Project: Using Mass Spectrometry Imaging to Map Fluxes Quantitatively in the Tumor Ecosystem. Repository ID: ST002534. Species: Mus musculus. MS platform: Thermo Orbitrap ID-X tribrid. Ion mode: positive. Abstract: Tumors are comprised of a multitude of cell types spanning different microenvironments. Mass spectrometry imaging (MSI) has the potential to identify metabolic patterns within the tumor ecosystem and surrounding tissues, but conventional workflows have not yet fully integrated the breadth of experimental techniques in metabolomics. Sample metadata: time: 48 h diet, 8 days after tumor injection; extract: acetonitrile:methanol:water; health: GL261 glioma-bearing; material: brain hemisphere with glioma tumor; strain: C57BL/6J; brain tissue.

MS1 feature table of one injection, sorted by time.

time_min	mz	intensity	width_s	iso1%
3.11	121.086	1.5e4	17	-
3.11	133.063	1.2e4	15	-
3.11	267.059	1.1e4	11	-
3.11	158.118	9.9e3	21	-
3.11	74.060	8.7e3	11	-
3.11	123.080	7.9e3	15	-
3.11	132.102	7.8e3	23	-
3.11	188.070	6.2e3	23	-
3.11	86.060	6.2e3	9	-
3.11	110.071	6.2e3	13	-
3.11	215.139	5.3e3	11	-
3.11	88.076	5.2e3	32	-
3.11	365.207	4.8e3	15	-
3.11	172.060	4.1e3	19	-
3.11	730.594	2.5e3	17	-
3.14	79.041	4.9e4	43	-
3.14	91.028	3.5e4	6	-
3.14	159.026	1.8e4	22	-
3.14	245.077	1.2e4	15	-
3.14	691.598	6.9e3	17	-
3.14	219.138	6.1e3	13	-
3.14	780.590	5.1e3	17	-
3.14	371.032	5.0e3	7	-
3.14	194.117	4.0e3	19	-
3.14	346.111	3.9e3	15	-
3.14	349.051	3.8e3	7	-
3.14	298.097	3.6e3	15	-
3.14	362.086	3.5e3	15	-
3.14	751.546	3.3e3	32	-
3.14	172.133	3.1e3	15	-
3.14	253.093	2.9e3	11	-
3.17	138.047	3.1e4	7	-
3.17	274.092	2.7e4	19	-
3.17	241.079	2.6e4	18	-
3.17	333.335	1.7e4	49	-
3.17	449.010	1.4e4	9	-
3.17	184.060	1.2e4	13	-
3.17	228.098	9.5e3	17	-
3.17	292.103	9.1e3	19	-
3.17	121.966	8.9e3	9	-
3.17	219.094	8.5e3	20	-
3.17	427.028	8.4e3	9	-
3.17	89.060	8.3e3	21	-
3.17	466.098	6.0e3	9	-
3.17	657.235	5.9e3	32	-
3.17	381.115	5.7e3	7	-
3.17	201.087	5.4e3	13	-
3.17	814.677	5.3e3	15	-
3.17	733.613	5.2e3	26	-
3.17	244.263	4.5e3	34	-
3.17	497.132	4.3e3	7	-
3.17	759.637	3.7e3	17	-
3.17	770.561	2.6e3	11	-
3.20	198.087	2.2e4	20	-
3.20	150.113	1.5e4	9	-
3.20	83.060	8.6e3	17	-
3.20	324.129	6.2e3	22	-
3.20	258.145	5.9e3	9	-
3.20	86.060	5.5e3	15	-
3.20	811.685	4.7e3	51	-
3.20	230.139	4.4e3	32	-
3.20	109.076	3.2e3	21	-
3.20	329.182	3.1e3	7	-
3.20	98.060	2.5e3	22	-
3.23	145.134	9.2e3	11	-
3.23	151.096	5.9e3	34	-
3.23	404.143	5.3e3	18	-
3.23	137.059	5.1e3	19	-
3.26	239.106	4.4e4	13	-
3.26	110.035	3.4e4	9	-
3.26	94.040	1.4e4	13	-
3.26	240.109	1.3e4	20	-
3.26	85.028	1.0e4	17	-
3.26	161.092	8.0e3	11	-
3.26	132.102	6.8e3	9	-
3.26	152.057	6.2e3	15	-
3.26	335.006	6.1e3	15	-
3.29	119.035	5.6e4	13	7
3.29	439.353	3.9e4	39	-
3.29	189.087	2.7e4	11	-
3.29	112.051	1.9e4	15	-
3.29	242.158	1.7e4	91	-
3.29	217.118	1.7e4	9	-
3.29	184.060	1.5e4	9	-
3.29	137.037	1.2e4	9	-
3.29	88.112	9.1e3	11	-
3.29	137.034	7.5e3	17	-
3.29	220.101	7.1e3	19	-
3.29	132.138	5.9e3	26	-
3.29	137.057	5.4e3	17	-
3.29	202.144	4.2e3	21	-
3.29	778.573	4.1e3	23	-
3.29	407.184	3.9e3	20	-
3.29	100.112	2.8e3	34	-
3.29	137.094	2.8e3	21	-
3.29	214.253	2.5e3	20	-
3.33	229.155	7.5e4	22	10
3.33	295.066	1.5e4	11	-
3.33	94.040	1.1e4	9	-
3.33	107.060	7.1e3	20	-
